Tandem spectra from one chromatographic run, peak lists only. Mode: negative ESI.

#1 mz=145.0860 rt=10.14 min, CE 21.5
major (above 20% of base peak): 115.919, 100.932
moderate (5-20%): 116.919, 101.932, 99.924
minor (below 5%): 116.927, 101.060, 83.049

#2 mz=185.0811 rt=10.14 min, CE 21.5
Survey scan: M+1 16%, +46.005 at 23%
major (above 20% of base peak): 185.081, 156.894, 141.091, 140.899, 125.096
moderate (5-20%): 52.979

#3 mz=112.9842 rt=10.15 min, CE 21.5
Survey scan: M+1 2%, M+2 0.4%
major (above 20% of base peak): 68.994
moderate (5-20%): 112.984

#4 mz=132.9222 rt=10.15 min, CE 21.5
major (above 20% of base peak): 132.922, 115.919
moderate (5-20%): 100.932
minor (below 5%): 116.920

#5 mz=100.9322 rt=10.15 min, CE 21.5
major (above 20% of base peak): 100.932, 100.925, 99.924
minor (below 5%): 100.899

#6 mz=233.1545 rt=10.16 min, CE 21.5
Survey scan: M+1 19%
major (above 20% of base peak): 233.154
minor (below 5%): 198.789, 188.941, 83.049, 62.929

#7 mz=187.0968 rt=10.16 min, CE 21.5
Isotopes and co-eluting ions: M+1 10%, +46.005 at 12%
major (above 20% of base peak): 187.097, 125.096, 69.026
moderate (5-20%): 159.893, 158.892, 143.898, 142.897, 69.030
minor (below 5%): 156.817, 126.099, 115.919, 99.925

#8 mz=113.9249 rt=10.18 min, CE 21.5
major (above 20% of base peak): 113.925, 69.998, 68.994
moderate (5-20%): 97.930, 69.984

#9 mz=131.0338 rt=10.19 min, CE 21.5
major (above 20% of base peak): 113.925, 99.924, 87.044
moderate (5-20%): 131.034, 113.023, 98.937, 85.064

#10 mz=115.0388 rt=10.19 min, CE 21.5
major (above 20% of base peak): 99.924
moderate (5-20%): 97.930, 68.994

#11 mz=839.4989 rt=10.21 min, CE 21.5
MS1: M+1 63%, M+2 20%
major (above 20% of base peak): 839.499
minor (below 5%): 821.432, 581.657, 485.753, 418.280, 344.713, 335.778, 271.131, 61.987

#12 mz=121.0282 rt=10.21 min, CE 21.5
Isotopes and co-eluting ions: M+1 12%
major (above 20% of base peak): 121.028
moderate (5-20%): 70.305
minor (below 5%): 94.028, 70.874, 66.652, 50.613

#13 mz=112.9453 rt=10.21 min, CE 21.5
major (above 20% of base peak): 68.994

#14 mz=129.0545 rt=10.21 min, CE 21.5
major (above 20% of base peak): 99.924, 85.028, 69.906, 69.902
moderate (5-20%): 111.044, 75.965, 58.920, 50.026

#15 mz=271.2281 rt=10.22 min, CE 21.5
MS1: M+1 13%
major (above 20% of base peak): 271.228
moderate (5-20%): 271.197
minor (below 5%): 271.258, 270.986

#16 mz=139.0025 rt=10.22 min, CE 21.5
major (above 20% of base peak): 139.003, 124.062, 120.078, 111.008

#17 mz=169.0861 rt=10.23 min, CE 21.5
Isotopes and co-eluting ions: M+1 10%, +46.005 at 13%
major (above 20% of base peak): 169.086, 125.096
moderate (5-20%): 71.049
minor (below 5%): 94.964

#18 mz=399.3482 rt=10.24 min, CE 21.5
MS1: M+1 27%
major (above 20% of base peak): 399.348
moderate (5-20%): 70.146
minor (below 5%): 121.596, 120.706, 88.120, 70.142, 61.410

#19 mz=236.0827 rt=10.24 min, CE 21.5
major (above 20% of base peak): 236.083, 178.040, 176.024, 174.009, 91.930
moderate (5-20%): 145.930, 133.978, 103.919

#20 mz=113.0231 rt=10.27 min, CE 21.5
major (above 20% of base peak): 68.994

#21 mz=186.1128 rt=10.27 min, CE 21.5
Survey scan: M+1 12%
major (above 20% of base peak): 186.113, 125.096
moderate (5-20%): 169.087, 158.892, 142.897

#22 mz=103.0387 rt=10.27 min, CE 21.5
major (above 20% of base peak): 68.972, 57.033
moderate (5-20%): 103.038, 100.924, 99.924, 59.049
minor (below 5%): 100.918, 89.966, 70.065, 62.077

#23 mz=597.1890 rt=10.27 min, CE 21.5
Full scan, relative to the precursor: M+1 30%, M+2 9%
major (above 20% of base peak): 158.974, 115.919
moderate (5-20%): 490.170, 112.984, 100.932
minor (below 5%): 155.114, 84.011

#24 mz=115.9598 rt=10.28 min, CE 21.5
major (above 20% of base peak): 99.924
moderate (5-20%): 115.961

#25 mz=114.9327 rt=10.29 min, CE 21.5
major (above 20% of base peak): 114.933, 99.924
moderate (5-20%): 97.930, 68.994

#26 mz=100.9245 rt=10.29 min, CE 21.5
major (above 20% of base peak): 100.925
minor (below 5%): 83.929

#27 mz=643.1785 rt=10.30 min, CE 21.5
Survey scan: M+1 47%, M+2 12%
major (above 20% of base peak): 158.975, 115.919, 100.932
minor (below 5%): 289.129

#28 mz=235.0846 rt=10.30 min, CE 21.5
major (above 20% of base peak): 208.181, 178.040, 173.011, 146.959, 145.016, 128.984, 114.897, 106.927, 102.932, 90.932, 75.984

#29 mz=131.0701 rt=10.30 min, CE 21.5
major (above 20% of base peak): 131.070, 113.925, 99.924, 87.044
moderate (5-20%): 102.966, 99.998, 85.064, 57.923

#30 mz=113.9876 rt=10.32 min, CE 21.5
major (above 20% of base peak): 113.988, 97.930, 69.998, 68.994
minor (below 5%): 70.028

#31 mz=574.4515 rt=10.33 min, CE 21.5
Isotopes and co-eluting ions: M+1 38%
major (above 20% of base peak): 574.451
minor (below 5%): 563.529, 383.223, 248.845, 168.174, 159.933

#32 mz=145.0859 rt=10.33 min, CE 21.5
major (above 20% of base peak): 115.919, 100.932
moderate (5-20%): 116.927, 116.919, 101.932
minor (below 5%): 101.059, 99.924, 83.048

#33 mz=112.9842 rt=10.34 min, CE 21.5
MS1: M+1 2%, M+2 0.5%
major (above 20% of base peak): 68.994
moderate (5-20%): 112.984

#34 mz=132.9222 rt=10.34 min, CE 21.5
major (above 20% of base peak): 115.919
moderate (5-20%): 132.922, 100.932
minor (below 5%): 116.919

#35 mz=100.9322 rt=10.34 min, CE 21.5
major (above 20% of base peak): 100.932, 100.925, 99.924
minor (below 5%): 100.966, 100.901

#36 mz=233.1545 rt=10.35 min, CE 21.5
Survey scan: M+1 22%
major (above 20% of base peak): 233.154
minor (below 5%): 188.942, 159.064, 83.049, 75.896, 71.960

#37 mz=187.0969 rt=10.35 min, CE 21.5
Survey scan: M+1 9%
major (above 20% of base peak): 187.097, 125.096
moderate (5-20%): 159.893, 158.892, 143.898, 142.897
minor (below 5%): 169.086, 143.106, 142.928, 126.098, 113.925, 106.973, 99.924, 50.934

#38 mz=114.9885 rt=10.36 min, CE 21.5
major (above 20% of base peak): 99.924
moderate (5-20%): 97.930, 68.994

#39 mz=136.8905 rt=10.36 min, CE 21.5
major (above 20% of base peak): 136.891, 93.033
minor (below 5%): 120.946

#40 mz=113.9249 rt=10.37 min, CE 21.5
major (above 20% of base peak): 113.925, 69.998, 68.994
moderate (5-20%): 97.930, 69.980
minor (below 5%): 59.048

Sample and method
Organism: Solanum lycopersicum
Acquired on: Thermo Q Exactive Plus Orbitrap
Preparation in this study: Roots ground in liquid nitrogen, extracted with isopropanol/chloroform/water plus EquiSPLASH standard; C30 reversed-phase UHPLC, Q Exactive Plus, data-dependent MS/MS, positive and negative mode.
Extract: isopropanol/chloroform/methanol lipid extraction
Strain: Moneymaker
Material: roots
Method: C30 reversed phase, negative mode
Treatment: hypoxia (48 h waterlogging)
Dataset: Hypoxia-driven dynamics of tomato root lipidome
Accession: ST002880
